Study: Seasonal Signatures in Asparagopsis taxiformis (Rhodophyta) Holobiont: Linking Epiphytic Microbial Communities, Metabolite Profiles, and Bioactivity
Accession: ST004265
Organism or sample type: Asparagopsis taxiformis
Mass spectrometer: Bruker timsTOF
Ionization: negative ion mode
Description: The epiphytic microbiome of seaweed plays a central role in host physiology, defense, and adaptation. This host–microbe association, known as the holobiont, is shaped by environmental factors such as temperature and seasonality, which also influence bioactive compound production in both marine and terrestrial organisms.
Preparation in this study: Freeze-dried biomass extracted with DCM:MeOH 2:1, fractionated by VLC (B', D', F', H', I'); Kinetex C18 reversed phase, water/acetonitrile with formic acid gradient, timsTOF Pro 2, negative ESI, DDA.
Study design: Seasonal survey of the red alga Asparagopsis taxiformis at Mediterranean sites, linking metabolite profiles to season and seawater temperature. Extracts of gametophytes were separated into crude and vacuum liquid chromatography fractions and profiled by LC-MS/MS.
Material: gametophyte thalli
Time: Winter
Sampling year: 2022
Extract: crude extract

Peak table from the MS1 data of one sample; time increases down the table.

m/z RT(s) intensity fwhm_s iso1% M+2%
579.2815 425 2.7e3 6 - -
683.2498 427 2.8e3 7 - -
144.9649 427 1.4e3 47 - -
719.3089 428 3.6e3 8 - -
467.1072 428 2.0e3 7 - -
445.1255 428 1.7e3 9 - -
321.2439 430 2.1e3 7 - -
697.2653 431 2.6e3 6 - -
333.1719 433 3.2e3 5 - -
383.2443 434 2.0e3 10 - -
435.2752 435 2.7e3 6 - -
443.2080 435 1.7e3 5 - -
188.9057 435 1.5e3 9 - -
485.2802 436 2.0e3 10 - -
469.2813 438 1.5e3 9 - -
411.2751 440 1.7e3 5 - -
126.9360 440 1.6e3 28 - -
299.2595 442 1.4e3 4 - -
182.8250 442 1.3e3 8 - -
118.9272 443 1.4e3 8 - -
675.3580 444 3.4e3 7 - -
602.3462 444 2.0e3 8 - -
323.2600 446 3.0e3 7 - -
734.9110 446 2.2e3 10 - -
379.1928 446 2.0e3 8 - -
679.3380 446 1.3e3 5 - -
628.9798 447 2.3e3 12 - -
759.3410 447 1.8e3 4 - -
708.9223 447 1.5e3 8 - -
642.9745 448 2.3e3 14 - -
688.9227 448 2.0e3 8 - -
706.9234 449 3.6e3 12 - -
653.3033 449 3.5e3 5 - -
469.1222 449 2.2e3 7 - -
447.1396 449 1.9e3 8 - -
644.9721 449 1.7e3 10 - -
599.0386 450 2.4e3 5 - -
686.9257 450 1.5e3 9 - -
437.2906 451 2.8e3 7 - -
313.2384 451 2.0e3 17 - -
705.3520 452 2.9e3 6 - -
489.3067 452 2.1e3 10 - -
369.3011 456 2.0e3 5 - -
243.1966 457 2.5e3 52 - -
275.2017 457 2.0e3 6 - -
204.9133 458 1.4e3 34 - -
478.2939 460 1.8e3 8 - -
321.2435 461 2.6e3 11 - -
554.3468 463 3.4e3 7 - -
515.0631 464 1.8e3 8 - -
896.7829 464 1.6e3 5 - -
290.7757 465 2.6e3 15 - -
240.7921 465 1.2e3 11 - -
469.2843 466 3.1e3 6 - -
413.2907 466 1.7e3 5 - -
708.9395 467 1.4e3 7 - -
357.2540 469 2.7e3 4 - -
263.1657 470 3.7e3 5 - -
299.2593 470 3.0e3 5 - -
644.9890 471 1.6e3 7 - -
333.2434 471 1.3e3 8 - -
530.9440 472 2.6e3 5 - -
580.3620 472 2.1e3 10 - -
136.8918 472 1.2e3 13 - -
528.9457 473 4.0e3 6 - -
540.9636 473 3.5e3 5 - -
439.3065 474 3.7e3 6 - -
694.9342 474 3.0e3 5 - -
369.2303 475 2.1e3 10 - -
481.3063 475 1.8e3 18 - -
100.9859 475 1.1e3 8 - -
257.2278 478 3.2e3 5 - -
887.4811 478 2.9e3 17 45 -
599.0309 479 3.8e3 5 - -
309.2051 479 3.1e3 5 - -
601.0281 479 3.1e3 5 - -
463.2980 479 3.0e3 9 - -
383.1745 479 1.6e3 19 - -
537.3277 480 3.2e3 5 - -
529.2964 480 2.2e3 6 - -
242.7901 480 1.5e3 70 - -
367.1619 480 1.3e3 22 - -
459.3145 483 3.0e3 9 - -
218.8312 483 1.4e3 11 - -
144.9646 483 1.3e3 5 - -
623.3203 484 2.6e3 4 - -
419.1516 484 2.3e3 46 - -
250.1452 486 3.4e3 5 - -
240.7923 487 1.2e3 15 - -
637.3352 490 2.8e3 5 - -
903.5120 491 1.5e3 6 - -
601.0101 493 3.9e3 5 - -
165.0408 493 2.5e3 5 - -
489.2686 494 1.3e3 12 - -
583.5129 495 2.4e3 10 - -
311.2590 496 2.1e3 6 - -
240.0788 496 1.2e3 6 - -
485.0726 499 3.2e3 10 - -
463.0911 499 2.8e3 9 - -
563.0165 499 2.6e3 11 - -
499.0679 499 2.1e3 23 - -
501.0655 499 1.6e3 8 - -
221.0675 501 1.4e3 15 - -
443.1415 502 2.1e3 46 - -
184.8637 502 2.1e3 107 - -
345.2830 502 1.7e3 22 - -
456.2302 503 3.7e3 6 - -
118.9268 504 1.7e3 46 - -
100.9337 504 1.3e3 9 - -
523.2725 505 1.4e3 8 - -
361.2336 507 3.7e3 7 - -
475.3468 507 2.8e3 11 - -
511.3273 508 2.2e3 17 - -
437.0727 510 3.6e3 7 - -
415.0913 510 2.8e3 7 - -
706.8883 511 2.1e3 11 - -
689.9549 511 1.5e3 5 - -
525.3436 512 3.7e3 29 41 -
664.9355 512 3.1e3 13 - -
752.8772 512 3.0e3 12 - -
343.2678 512 2.4e3 44 - -
687.9602 512 2.0e3 11 - -
754.8759 512 1.6e3 7 - -
589.3599 514 2.3e3 5 - -
236.1062 514 1.3e3 18 - -
489.3615 515 2.3e3 5 - -
429.2472 516 2.3e3 89 - -
475.2072 516 1.8e3 10 - -
732.8950 517 2.1e3 10 - -
509.3314 517 1.7e3 5 - -
764.9212 519 1.8e3 9 - -
118.9268 519 1.6e3 22 - -
290.7757 520 4.0e3 30 - -
788.8344 520 3.6e3 9 - -
329.2492 520 3.0e3 8 - -
824.8109 520 2.2e3 5 - -
270.2523 520 1.6e3 23 - -
800.8974 521 2.1e3 14 - -
802.8946 521 1.3e3 5 - -
297.2438 524 1.7e3 56 - -
468.2344 524 1.6e3 55 - -
398.3283 525 4.1e3 6 - -
465.1063 525 2.3e3 7 - -
487.0889 525 1.5e3 7 - -
542.4062 527 3.9e3 8 - -
501.0830 527 2.6e3 12 - -
196.8431 527 2.0e3 31 - -
503.0800 527 2.0e3 9 - -
365.2187 527 1.9e3 38 - -
522.3847 527 1.9e3 20 - -
781.4667 527 1.3e3 23 - -
154.9472 529 1.7e3 15 - -
368.3174 530 2.1e3 6 - -
403.2887 530 2.0e3 37 - -
429.3395 532 3.1e3 7 - -
423.0270 532 1.1e3 12 - -
691.2871 533 3.0e3 55 - -
144.9647 533 1.5e3 24 - -
664.9531 535 3.3e3 15 - -
662.9545 535 3.2e3 14 - -
628.9776 535 2.0e3 10 - -
935.4186 535 1.8e3 14 - -
937.4167 535 1.8e3 15 - -
241.0747 535 1.2e3 7 - -
621.4046 537 4.0e3 9 - -
672.2927 537 3.7e3 23 - -
355.2122 537 3.5e3 7 - -
293.2489 537 3.5e3 9 - -
626.9797 537 2.8e3 12 - -
236.9163 537 2.6e3 33 - -
353.2158 537 2.0e3 7 - -
476.2760 537 2.0e3 32 - -
496.2817 537 1.7e3 31 - -
238.9123 537 1.7e3 15 - -
677.2758 537 1.1e3 12 - -
355.3218 539 1.9e3 10 - -
680.3175 541 3.9e3 39 - -
715.4274 541 2.5e3 9 - -
411.1698 541 2.4e3 157 - -
367.1624 541 1.8e3 49 - -
425.1851 542 1.5e3 24 - -
702.3308 544 1.8e3 27 - -
172.9582 544 1.5e3 35 - -
236.1053 544 1.4e3 26 - -
489.1898 544 1.3e3 32 - -
602.4461 545 3.0e3 16 - -
419.1516 545 1.7e3 49 - -
188.9055 547 2.8e3 12 - -
410.2663 547 2.8e3 57 - -
640.4620 547 2.1e3 14 - -
947.3238 547 1.9e3 8 - -
411.2582 547 1.5e3 30 - -
349.2364 548 3.9e3 9 - -
587.4535 548 3.4e3 7 - -
621.0145 548 3.3e3 7 - -
689.5207 548 3.0e3 7 - -
186.9262 548 2.5e3 24 - -
447.2382 548 2.2e3 55 - -
681.3214 548 1.6e3 22 - -
331.0563 550 3.1e3 7 - -
658.9887 550 3.0e3 9 - -
689.3675 550 2.2e3 9 - -
983.4045 550 2.1e3 17 - -
547.4213 550 1.7e3 14 - -
654.4709 552 1.9e3 12 - -
869.5091 554 3.9e3 11 - -
575.3995 554 3.0e3 7 - -
271.2552 557 3.1e3 17 - -
481.0961 557 2.7e3 7 - -
196.8429 557 1.9e3 28 - -
198.8399 557 1.5e3 11 - -
750.8612 559 3.6e3 7 - -
818.8633 559 3.5e3 8 - -
616.4244 559 3.1e3 11 - -
221.1547 559 1.9e3 127 - -
801.5733 559 1.6e3 29 - -
843.3953 561 3.6e3 6 - -
845.3929 561 3.2e3 9 - -
665.4408 565 3.3e3 8 - -
618.4424 565 3.0e3 15 - -
365.2648 567 1.6e3 29 - -
591.4616 567 1.4e3 25 - -
705.4713 569 3.3e3 23 - -
668.4930 569 3.1e3 6 - -
221.0671 569 1.5e3 59 - -
720.3195 571 1.4e3 13 - -
435.2966 571 1.3e3 19 - -
297.2785 573 3.7e3 13 - -
652.2866 573 2.2e3 7 - -
706.4678 574 3.6e3 15 - -
122.9696 574 1.8e3 9 - -
421.2813 574 1.7e3 114 - -
720.2939 576 3.6e3 11 - -
470.9681 576 2.8e3 7 - -
717.4704 576 2.2e3 9 - -
328.2864 576 1.9e3 7 - -
653.4277 578 2.3e3 23 - -
555.2670 580 2.9e3 119 51 -
717.6119 580 1.2e3 11 - -
625.5590 582 3.4e3 11 50 -
237.0986 582 1.5e3 15 - -
785.5420 584 2.4e3 8 - -
369.3012 586 3.6e3 9 - -
678.2784 588 2.0e3 13 - -
511.2601 588 1.6e3 34 - -
560.2786 588 1.2e3 8 - -
305.0037 589 3.0e3 13 - -
666.3026 589 3.0e3 21 - -
345.0159 589 2.4e3 13 - -
628.4647 589 1.8e3 11 - -
456.2702 589 1.4e3 11 - -
612.2721 591 2.8e3 9 - -
536.2952 591 2.2e3 11 - -
677.2826 591 2.2e3 15 - -
435.2968 591 2.1e3 41 - -
442.2653 591 1.7e3 41 - -
696.6149 591 1.6e3 36 - -
563.2492 591 1.6e3 9 - -
679.2768 591 1.6e3 66 - -
656.4602 591 1.3e3 11 - -
395.2435 593 2.2e3 7 - -
757.6556 595 3.9e3 7 - -
715.4995 597 1.9e3 9 - -
556.2684 601 1.5e3 24 - -
652.4974 603 1.9e3 11 - -
803.4515 604 2.5e3 11 - -
589.4513 606 3.3e3 9 - -
239.0604 606 2.6e3 15 - -
653.5108 606 2.6e3 7 - -
720.3200 606 2.4e3 26 - -
236.9163 606 1.9e3 54 - -
829.5678 606 1.8e3 34 - -
603.4665 606 1.8e3 21 - -
550.4485 608 2.4e3 11 - -
481.3027 608 2.3e3 130 - -
626.2713 608 2.2e3 11 - -
953.5967 608 2.0e3 15 - -
702.3060 608 1.5e3 13 - -
767.5312 610 3.8e3 21 52 -
843.5836 610 2.8e3 39 63 -
538.4478 610 2.8e3 9 - -
963.6261 610 2.6e3 15 61 -
807.5293 610 2.0e3 7 - -
605.4785 612 3.6e3 26 39 -
575.4724 612 3.6e3 8 - -
643.4617 612 3.5e3 11 44 -
328.2861 612 3.5e3 11 - -
734.3106 612 2.3e3 7 - -
839.5882 614 1.9e3 13 - -
489.3811 614 1.1e3 36 - -
311.2960 616 3.3e3 8 - -
771.5179 616 2.3e3 13 - -
592.4664 616 2.0e3 30 - -
297.2442 616 1.4e3 11 - -
825.5733 616 1.4e3 9 - -
827.5526 618 2.5e3 9 - -
818.3082 620 3.8e3 32 39 -
696.5263 620 3.2e3 9 - -
591.3383 620 1.4e3 13 - -
631.4612 621 2.4e3 13 - -
517.2891 621 1.7e3 13 - -
833.3278 623 2.1e3 34 - -
677.2808 623 1.8e3 34 - -
556.3022 623 1.4e3 13 - -
678.2783 625 2.2e3 17 - -
645.5135 625 1.6e3 68 - -
526.3134 625 1.2e3 23 - -
847.5638 627 3.7e3 11 - -
214.8352 627 2.8e3 88 - -
367.2622 627 1.9e3 45 - -
226.8311 627 1.5e3 75 - -
236.1056 627 1.4e3 32 - -
867.5452 627 1.3e3 22 - -
755.4511 629 1.7e3 9 - -
699.4223 631 3.8e3 8 - -
653.5354 631 1.6e3 34 - -
276.8750 631 1.3e3 32 - -
469.2298 631 1.2e3 11 - -
724.4569 633 2.5e3 112 - -
827.5069 633 1.6e3 19 - -
403.3251 635 3.9e3 99 28 -
144.9649 635 2.2e3 146 - -
429.2135 635 1.5e3 21 - -
621.4798 636 3.0e3 39 - -
851.5519 636 2.8e3 21 53 -
837.5367 636 2.3e3 22 - -
607.4569 636 2.2e3 21 - -
170.8452 636 2.1e3 81 - -
695.4733 636 1.7e3 24 - -
131.9446 636 1.5e3 22 - -
172.8431 638 3.8e3 78 - -
328.2856 638 3.4e3 9 - -
665.4900 638 2.0e3 88 - -
721.5476 638 2.0e3 22 - -
710.2655 638 1.7e3 22 - -
750.3045 638 1.5e3 11 - -
474.3308 638 1.3e3 21 - -
487.3651 638 1.2e3 22 - -
548.4251 640 3.8e3 95 46 -
743.5324 640 3.8e3 11 51 -
734.3101 640 3.7e3 28 - -
805.5210 640 2.5e3 15 61 88
726.2596 640 2.3e3 7 - -
345.2833 640 2.2e3 51 - -
174.8411 640 2.0e3 78 - -
582.3592 640 1.4e3 82 - -
692.5798 640 1.4e3 13 - -
277.1820 640 1.3e3 32 - -
528.4508 642 3.8e3 64 - -
218.8311 642 3.2e3 71 - -
365.2847 642 2.5e3 24 - -
991.3831 642 2.4e3 15 - -
956.4778 642 2.0e3 34 - -
725.4538 642 2.0e3 52 - -
977.3694 642 1.6e3 11 - -
967.3385 642 1.5e3 11 - -
172.8431 644 3.8e3 78 - -
732.2951 644 3.7e3 9 - -
485.2718 644 3.3e3 77 37 51
198.8398 644 1.7e3 49 - -
311.2954 644 1.5e3 15 - -
852.5396 646 3.4e3 8 75 -
534.3027 646 3.3e3 11 - -
199.1705 646 1.9e3 72 - -
873.4611 646 1.4e3 13 - -
732.3312 648 3.0e3 24 - -
446.2423 648 1.8e3 39 - -
455.2718 648 1.6e3 65 - -
569.3295 650 3.8e3 44 48 47
232.9251 650 3.2e3 9 - -
357.3196 650 3.1e3 46 - -
791.5425 650 2.8e3 32 - -
723.4994 650 2.5e3 45 - -
755.5284 650 2.1e3 56 - -
718.9690 650 2.1e3 9 - -
719.9166 650 1.9e3 11 - -
680.6214 650 1.7e3 33 - -
569.2830 650 1.6e3 44 - -
779.5160 650 1.5e3 11 - -
691.5202 650 1.5e3 31 - -
174.0774 650 1.5e3 51 - -
501.4172 651 3.9e3 65 40 -
686.5135 651 3.9e3 11 - -
525.3108 651 3.2e3 116 38 -
585.3617 651 3.1e3 50 - -
537.3958 651 3.0e3 65 - -
718.6090 651 2.7e3 20 - -
363.1852 651 2.6e3 115 - -
710.5557 651 2.6e3 8 - -
719.1322 651 2.5e3 8 - -
719.0248 651 2.5e3 11 - -
311.1175 651 2.5e3 112 - -
666.4951 651 2.5e3 8 - -
688.5160 651 2.4e3 8 - -
718.5776 651 2.3e3 17 - -
237.0987 651 2.3e3 85 - -
719.7838 651 2.2e3 13 - -
719.7537 651 2.0e3 11 - -
719.8482 651 2.0e3 11 - -
718.8590 651 2.0e3 11 - -
